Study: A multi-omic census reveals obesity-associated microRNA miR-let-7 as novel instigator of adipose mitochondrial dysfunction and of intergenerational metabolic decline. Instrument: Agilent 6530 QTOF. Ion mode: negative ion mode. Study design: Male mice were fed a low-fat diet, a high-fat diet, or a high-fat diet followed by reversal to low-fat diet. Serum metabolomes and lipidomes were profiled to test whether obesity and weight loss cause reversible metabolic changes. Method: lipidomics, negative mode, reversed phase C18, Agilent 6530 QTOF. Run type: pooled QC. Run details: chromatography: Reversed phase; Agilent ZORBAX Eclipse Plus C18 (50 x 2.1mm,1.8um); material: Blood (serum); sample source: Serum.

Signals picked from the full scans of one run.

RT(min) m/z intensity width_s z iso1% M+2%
7.29 499.1680 9.6e2 37 - - -
7.29 181.0722 7.4e2 45 - - -
7.29 926.6664 4.0e2 17 - - -
7.29 169.0197 4.0e2 22 - - -
7.34 888.7049 1.3e3 15 - - -
7.34 341.1105 9.9e2 80 - - -
7.34 269.0867 9.6e2 27 - - -
7.34 291.1973 9.6e2 49 - - -
7.34 942.6877 8.8e2 9 - - -
7.34 864.6611 7.7e2 9 - - -
7.34 130.9447 7.4e2 138 - - -
7.34 916.7090 5.3e2 9 - - -
7.34 608.9907 4.0e2 38 - - -
7.38 423.1387 8.0e2 46 - - -
7.38 1647.9794 6.6e2 42 - - -
7.38 382.1351 4.9e2 16 - - -
7.38 307.0285 4.7e2 43 - - -
7.38 826.9981 4.5e2 58 - - -
7.38 381.3701 4.2e2 22 - - -
7.44 682.5825 1.3e3 16 - - -
7.44 695.6319 8.1e2 17 - - -
7.44 782.6235 7.6e2 14 - - -
7.44 227.2008 5.9e2 29 - - -
7.49 98.9408 7.2e2 47 - - -
7.49 447.0350 6.3e2 25 - - -
7.49 223.1807 4.8e2 23 - - -
7.49 873.0239 4.3e2 45 - - -
7.49 487.2998 4.3e2 49 - - -
7.49 981.3460 4.0e2 27 - - -
7.55 388.0254 1.2e3 12 - - -
7.55 197.9628 7.9e2 58 - - -
7.55 335.0385 6.0e2 33 - - -
7.55 96.9673 4.8e2 36 - - -
7.55 240.9806 4.8e2 43 - - -
7.57 478.9835 5.3e2 26 - - -
7.57 523.0031 4.8e2 48 - - -
7.57 1177.7975 4.0e2 24 - - -
7.62 808.6289 9.8e2 12 - - -
7.62 423.4203 7.9e2 11 - - -
7.62 632.5966 5.5e2 13 - - -
7.62 602.9705 5.0e2 38 - - -
7.62 806.9929 4.5e2 34 - - -
7.62 499.0400 4.0e2 24 - - -
7.64 276.9939 1.2e3 21 - - -
7.64 873.0124 7.7e2 26 - - -
7.68 305.2137 1.2e3 25 - - -
7.68 376.1020 1.1e3 128 - - -
7.68 269.2496 5.4e2 15 - - -
7.68 1079.9712 4.1e2 37 - - -
7.68 611.3158 4.0e2 21 - - -
7.74 283.0332 1.1e3 76 - - -
7.74 531.0001 8.7e2 46 - - -
7.74 454.1152 7.0e2 88 - - -
7.74 352.2164 6.6e2 15 - - -
7.74 240.0933 6.6e2 27 - - -
7.74 241.2168 6.3e2 34 - - -
7.74 297.2450 4.7e2 37 - - -
7.74 325.1819 4.5e2 45 - - -
7.74 1037.0107 4.4e2 15 - - -
7.74 960.7364 9.8e2 9 1 92 -
7.74 337.2268 8.2e2 29 - - -
7.74 746.6160 7.8e2 3 - - -
7.74 113.1027 7.1e2 15 - - -
7.74 587.0000 6.1e2 37 - - -
7.74 431.1731 4.4e2 26 - - -
7.74 724.9908 4.2e2 40 - - -
7.74 430.1587 4.1e2 9 - - -
7.74 621.0045 1.1e3 29 - - -
7.74 359.0004 8.5e2 16 - - -
7.74 340.1263 8.0e2 28 - - -
7.74 403.1216 5.8e2 38 - - -
7.74 487.3083 4.6e2 16 - - -
7.74 295.2253 4.5e2 16 - - -
7.74 438.9677 4.4e2 16 - - -
7.78 291.2001 9.0e2 32 - - -
7.78 744.6251 7.7e2 9 - - -
7.78 718.6113 7.4e2 9 - - -
7.78 822.6444 6.6e2 9 - - -
7.78 745.6241 6.6e2 9 - - -
7.78 444.9846 6.5e2 78 - - -
7.78 311.1734 6.4e2 9 - - -
7.78 234.9785 5.8e2 19 - - -
7.78 302.9998 4.6e2 34 - - -
7.78 766.9788 4.2e2 21 - - -
7.79 715.6206 1.2e3 11 - - -
7.79 279.2305 1.1e3 11 - - -
7.79 1010.7587 9.8e2 9 - - -
7.79 716.6161 9.6e2 9 - - -
7.79 448.9949 8.9e2 30 - - -
7.79 337.2318 8.0e2 36 - - -
7.79 796.6290 6.9e2 15 - - -
7.79 365.0329 6.2e2 26 - - -
7.79 195.9925 5.5e2 65 - - -
7.79 297.2376 4.9e2 25 - - -
7.79 61.0189 3.9e2 17 - - -
7.84 309.1739 1.3e3 47 - - -
7.84 986.7559 1.3e3 12 1 70 -
7.84 444.9792 7.7e2 23 - - -
7.84 284.2676 5.4e2 60 - - -
7.84 642.9949 4.9e2 46 - - -
7.84 604.9998 4.8e2 49 - - -
7.84 499.0340 4.4e2 14 - - -
7.89 738.6599 1.1e3 16 1 59 -
7.89 417.0341 8.2e2 41 - - -
7.89 277.1838 7.5e2 25 - - -
7.89 711.0056 3.9e2 16 - - -
7.93 292.0208 5.7e2 19 - - -
7.93 710.0250 4.9e2 43 - - -
7.93 520.9071 4.2e2 28 - - -
7.93 294.1786 4.0e2 20 - - -
7.96 389.2887 1.0e3 25 - - -
7.96 285.0001 6.4e2 27 - - -
7.96 687.0037 4.8e2 53 - - -
7.96 192.9581 4.4e2 36 - - -
8.01 449.0015 8.2e2 71 - - -
8.01 234.9745 8.1e2 41 - - -
8.01 478.9950 5.5e2 15 - - -
8.01 202.9845 5.3e2 31 - - -
8.01 480.9792 4.7e2 27 - - -
8.01 580.3993 4.4e2 25 - - -
8.01 560.9947 4.2e2 30 - - -
8.06 703.0026 1.1e3 91 - - -
8.06 546.0171 6.8e2 97 - - -
8.11 217.1217 1.3e3 39 - - -
8.11 538.9983 1.1e3 75 - - -
8.11 722.6593 9.3e2 15 - - -
8.11 219.0044 7.6e2 38 - - -
8.11 731.0058 6.5e2 37 - - -
8.11 867.0065 6.1e2 87 - - -
8.11 301.0070 5.5e2 22 - - -
8.11 389.0223 4.7e2 28 - - -
8.11 915.0068 4.0e2 55 - - -
8.16 724.6474 1.0e3 15 - - -
8.16 320.9991 8.7e2 86 - - -
8.16 489.2859 8.0e2 13 - - -
8.16 485.0054 7.7e2 56 - - -
8.16 217.1625 7.3e2 19 - - -
8.16 806.6508 7.0e2 11 - - -
8.16 397.2224 6.6e2 13 - - -
8.16 319.2263 4.5e2 29 - - -
8.21 520.9644 4.1e2 34 - - -
8.26 253.0307 8.2e2 74 - - -
8.26 983.0110 8.1e2 99 - - -
8.26 202.0343 6.1e2 17 - - -
8.26 160.0601 6.0e2 31 - - -
8.26 182.9895 5.9e2 38 - - -
8.26 1037.0026 5.3e2 33 - - -
8.26 478.9855 5.1e2 11 - - -
8.26 146.9713 4.5e2 8 - - -
8.26 634.0340 4.5e2 34 - - -
8.26 302.9980 3.9e2 14 - - -
8.26 1014.7875 1.0e3 13 1 70 -
8.26 223.1807 6.3e2 38 - - -
8.26 751.0026 5.8e2 11 - - -
8.26 662.9875 4.7e2 19 - - -
8.26 128.0330 4.6e2 49 - - -
8.26 396.9864 4.6e2 28 - - -
8.26 611.3124 4.6e2 18 - - -
8.27 362.9795 9.9e2 10 - - -
8.27 720.6468 8.4e2 3 - - -
8.27 353.2077 8.1e2 7 - - -
8.27 873.0282 6.2e2 36 - - -
8.27 202.9869 5.7e2 15 - - -
8.27 725.0024 4.3e2 14 - - -
8.29 138.0199 7.7e2 16 - - -
8.29 311.1678 6.7e2 28 - - -
8.29 447.0340 6.3e2 25 - - -
8.29 241.2152 6.3e2 12 - - -
8.29 684.9776 6.2e2 77 - - -
8.29 225.9963 5.2e2 20 - - -
8.29 325.1823 4.9e2 14 - - -
8.29 688.9839 4.0e2 6 - - -
8.30 101.0015 1.4e3 30 - - -
8.30 382.0139 8.4e2 69 - - -
8.30 523.0007 6.6e2 36 - - -
8.30 375.1801 6.0e2 44 - - -
8.30 381.2314 4.8e2 5 - - -
8.30 390.0016 4.8e2 7 - - -
8.30 471.0215 4.5e2 19 - - -
8.30 198.9764 4.3e2 18 - - -
8.32 389.2903 1.0e3 26 - - -
8.32 233.0289 8.3e2 30 - - -
8.32 1038.7891 6.2e2 20 1 56 -
8.32 777.0095 5.0e2 36 - - -
8.32 356.9669 4.9e2 24 - - -
8.32 879.0364 4.1e2 36 - - -
8.33 366.9965 7.8e2 5 - - -
8.33 440.9992 7.3e2 65 - - -
8.33 552.0359 7.1e2 83 - - -
8.33 202.0279 6.1e2 8 - - -
8.33 833.0081 5.5e2 87 - - -
8.33 690.9908 5.3e2 41 - - -
8.33 499.0359 4.3e2 4 - - -
8.33 464.1347 4.1e2 8 - - -
8.34 400.1446 1.2e3 40 - - -
8.34 422.1320 1.2e3 26 - - -
8.34 219.0060 9.7e2 45 - - -
8.34 470.0328 9.2e2 59 - - -
8.34 465.0123 4.5e2 4 - - -
8.34 736.9946 4.3e2 3 - - -
8.34 291.1986 1.0e3 17 - - -
8.34 353.2024 9.5e2 9 - - -
8.34 477.4677 7.9e2 10 - - -
8.34 113.1002 7.3e2 6 - - -
8.34 365.0320 7.0e2 13 - - -
8.34 867.0004 6.1e2 6 - - -
8.34 160.0605 5.3e2 6 - - -
8.34 441.2480 5.2e2 29 - - -
8.34 337.2233 4.5e2 6 - - -
8.34 367.3584 4.4e2 4 - - -
8.34 766.9880 4.2e2 4 - - -
8.35 277.1875 7.8e2 7 - - -
8.35 772.6564 5.0e2 6 - - -
8.37 283.0295 1.4e3 3 - - -
8.37 209.0045 1.3e3 141 - - -
8.37 335.0322 9.3e2 23 - - -
8.37 174.0043 8.2e2 35 - - -
8.37 181.0702 6.4e2 12 - - -
8.37 511.3520 6.3e2 8 - - -
8.37 340.1267 6.2e2 4 - - -
8.37 487.3052 5.6e2 23 - - -
8.37 580.3933 4.9e2 44 - - -
8.37 813.0094 4.2e2 6 - - -
8.37 139.0046 4.0e2 7 - - -
8.37 223.1399 1.2e3 6 - - -
8.37 280.9788 1.1e3 43 - - -
8.37 403.0090 8.6e2 6 - - -
8.37 277.1832 7.6e2 4 - - -
8.37 608.9925 6.7e2 61 - - -
8.37 593.0143 5.1e2 5 - - -
8.37 649.0059 4.9e2 19 - - -
8.37 696.9848 4.9e2 6 - - -
8.37 359.1860 4.6e2 4 - - -
8.37 451.4525 4.2e2 6 - - -
8.37 297.2461 4.1e2 6 - - -
8.38 447.0234 9.7e2 8 - - -
8.38 672.6039 6.6e2 9 - - -
8.38 378.0976 6.5e2 31 - - -
8.38 746.6408 5.5e2 10 - - -
8.38 825.6631 4.5e2 6 - - -
8.38 800.6886 4.3e2 8 - - -
8.38 674.6107 4.1e2 3 - - -
8.38 478.4681 4.1e2 3 - - -
8.38 446.2025 1.2e3 52 1 30 -
8.38 873.0237 6.2e2 7 - - -
8.38 383.1738 6.0e2 44 - - -
8.38 747.6424 5.0e2 4 - - -
8.38 750.6267 5.0e2 6 - - -
8.38 859.0030 5.0e2 3 - - -
8.38 1176.7721 9.6e2 4 - - -
8.38 522.9970 9.1e2 15 - - -
8.38 447.0352 8.3e2 11 - - -
8.38 499.1713 7.8e2 36 - - -
8.38 478.9892 6.5e2 4 - - -
8.38 777.0004 6.4e2 23 - - -
8.38 750.6173 6.4e2 6 - - -
8.38 375.1835 5.3e2 6 - - -
8.38 319.2298 4.9e2 9 - - -
8.38 382.1300 4.9e2 6 - - -
8.38 212.0957 4.4e2 9 - - -
8.38 240.0982 4.1e2 15 - - -
8.39 415.3058 6.9e2 84 - - -
8.39 485.0094 6.8e2 6 - - -
8.39 138.0215 6.5e2 15 - - -
8.39 352.2116 6.0e2 53 - - -
8.39 795.6464 4.9e2 8 - - -
8.39 241.2166 4.7e2 25 - - -
8.39 303.0028 4.7e2 10 - - -
8.39 915.0154 4.6e2 6 - - -
8.39 137.0317 4.1e2 9 - - -
8.41 283.0330 1.2e3 19 - - -
8.41 824.6559 7.6e2 8 - - -
8.41 605.0053 6.5e2 25 - - -
8.41 746.6487 6.0e2 10 - - -
8.41 870.6475 5.5e2 8 - - -
8.43 217.1617 7.7e2 23 - - -
8.43 482.1501 7.5e2 6 - - -
8.43 203.0274 7.2e2 51 - - -
8.43 335.0371 7.0e2 9 - - -
8.43 682.6365 6.9e2 12 - - -
8.43 366.9916 6.4e2 5 - - -
8.43 867.0060 6.2e2 19 - - -
8.43 678.6406 6.1e2 10 1 63 -
8.43 397.2267 5.5e2 21 - - -
8.44 680.6488 1.2e3 11 - - -
8.44 794.6470 8.0e2 12 - - -
8.44 716.6316 7.7e2 7 1 64 54
8.44 321.0066 7.3e2 7 - - -
8.44 766.6903 6.8e2 8 1 62 -
8.44 489.2829 6.5e2 6 - - -
8.44 364.9755 5.8e2 16 - - -
8.44 159.1083 5.5e2 4 - - -
8.44 217.1216 1.3e3 6 - - -
8.44 736.6742 9.7e2 6 - - -
8.44 438.9685 5.8e2 10 - - -
8.44 634.0391 5.8e2 16 - - -
8.46 520.9054 7.3e2 11 - - -
8.46 134.0479 5.8e2 19 - - -
8.46 1062.0075 5.6e2 5 - - -
8.46 649.0045 5.4e2 12 - - -
8.47 113.0723 1.3e3 45 - - -
8.47 155.0006 1.3e3 48 - - -
8.47 983.0087 9.8e2 27 - - -
8.47 965.9973 8.2e2 46 - - -
8.47 440.9934 8.1e2 4 - - -
8.47 958.9651 6.0e2 9 - - -
8.47 1079.9743 5.2e2 12 - - -
8.47 155.0307 7.8e2 16 - - -
8.47 113.1005 7.2e2 12 - - -
8.47 710.0212 7.0e2 23 - - -
8.47 375.1773 6.7e2 10 - - -
8.47 192.9571 6.7e2 12 - - -
8.47 686.9904 4.7e2 12 - - -
8.47 238.9990 4.6e2 7 - - -
8.47 61.0190 4.4e2 17 - - -
8.47 948.9981 4.3e2 5 - - -
8.47 1036.9747 4.1e2 12 - - -
8.47 422.9899 4.0e2 13 - - -
8.51 220.9997 9.4e2 65 - - -
8.51 695.6392 9.3e2 13 - - -
8.51 337.2295 8.0e2 28 - - -
8.51 710.9951 6.5e2 23 - - -
8.51 520.9662 5.8e2 24 - - -
8.53 284.9917 6.4e2 15 - - -
8.53 806.9923 6.1e2 29 - - -
8.53 139.0082 5.7e2 8 - - -
8.53 726.9755 4.3e2 19 - - -
8.58 353.2059 8.9e2 28 - - -
8.58 202.0315 6.7e2 22 - - -
8.58 284.2686 4.6e2 24 - - -
8.58 128.0357 4.0e2 18 - - -
8.58 528.9788 4.0e2 12 - - -
8.63 602.9774 7.0e2 17 - - -
8.63 381.2308 5.2e2 10 - - -
8.63 499.0242 4.4e2 10 - - -
8.63 417.3208 4.3e2 20 - - -
8.63 760.9696 4.3e2 13 - - -
8.63 137.0360 4.2e2 11 - - -
8.63 449.1499 4.1e2 18 - - -
8.64 448.9996 1.2e3 20 - - -
8.64 335.0324 1.2e3 25 - - -
8.64 119.1548 1.0e3 5 - - -
8.64 365.0295 8.9e2 13 - - -
8.64 277.1824 8.6e2 18 - - -
8.64 340.1250 8.0e2 41 - - -
8.64 202.9860 5.4e2 9 - - -
8.64 750.6940 5.3e2 8 - - -
8.64 1016.7998 4.1e2 18 - - -
8.64 102.9312 4.0e2 15 - - -
8.64 613.0026 1.1e3 70 - - -
8.64 504.9993 9.6e2 40 - - -
8.64 447.0293 8.2e2 10 - - -
8.64 1040.8141 5.7e2 13 - - -
8.64 560.9885 5.7e2 30 - - -
8.64 712.6541 5.6e2 8 - - -
8.64 581.0379 5.2e2 19 - - -
8.64 325.1821 5.1e2 16 - - -
8.64 593.0206 5.0e2 22 - - -
8.64 622.0033 4.9e2 25 - - -
8.64 783.0252 4.4e2 28 - - -
8.69 694.6668 1.2e3 8 1 61 -
8.69 751.0072 9.4e2 26 - - -
8.69 628.0204 8.1e2 57 - - -
8.69 1016.8164 6.2e2 13 1 62 -
8.69 233.0320 6.2e2 8 - - -
8.69 138.0176 5.9e2 8 - - -
8.69 642.9932 5.5e2 31 - - -
8.69 99.0057 5.1e2 19 - - -
8.69 401.1361 5.0e2 6 - - -
8.69 1042.8076 5.0e2 12 - - -
8.72 692.6552 1.0e3 12 1 64 -
8.72 669.0049 8.4e2 71 - - -
8.72 409.3097 7.9e2 62 - - -
8.72 766.9820 5.2e2 16 - - -
8.72 274.9652 4.8e2 8 - - -
8.72 808.6662 9.4e2 9 - - -
8.72 203.0251 9.4e2 9 - - -
8.72 234.9744 8.4e2 5 - - -
8.72 764.6387 6.9e2 9 1 51 -
8.72 202.0285 5.7e2 9 - - -
8.72 478.9849 5.7e2 8 - - -
8.72 833.0159 5.0e2 9 - - -
8.72 726.6590 4.6e2 6 - - -
8.72 758.6674 4.5e2 7 - - -
8.72 732.6455 4.5e2 5 - - -
8.72 144.9914 4.4e2 7 - - -
8.72 1079.9822 4.1e2 11 - - -
8.72 156.0272 4.0e2 17 - - -
8.72 314.9820 3.9e2 10 - - -
8.72 174.0017 1.1e3 60 - - -
8.72 780.7052 1.1e3 12 - - -
8.72 686.6178 8.9e2 8 1 60 -
8.72 489.2802 8.1e2 31 - - -
8.72 383.1726 6.6e2 9 - - -
8.72 96.9669 5.0e2 24 - - -
8.72 698.6251 4.8e2 11 - - -
8.72 833.0037 4.8e2 7 - - -
8.72 378.0956 4.5e2 14 - - -
8.72 359.1871 4.1e2 8 - - -
8.75 485.0088 8.5e2 19 - - -
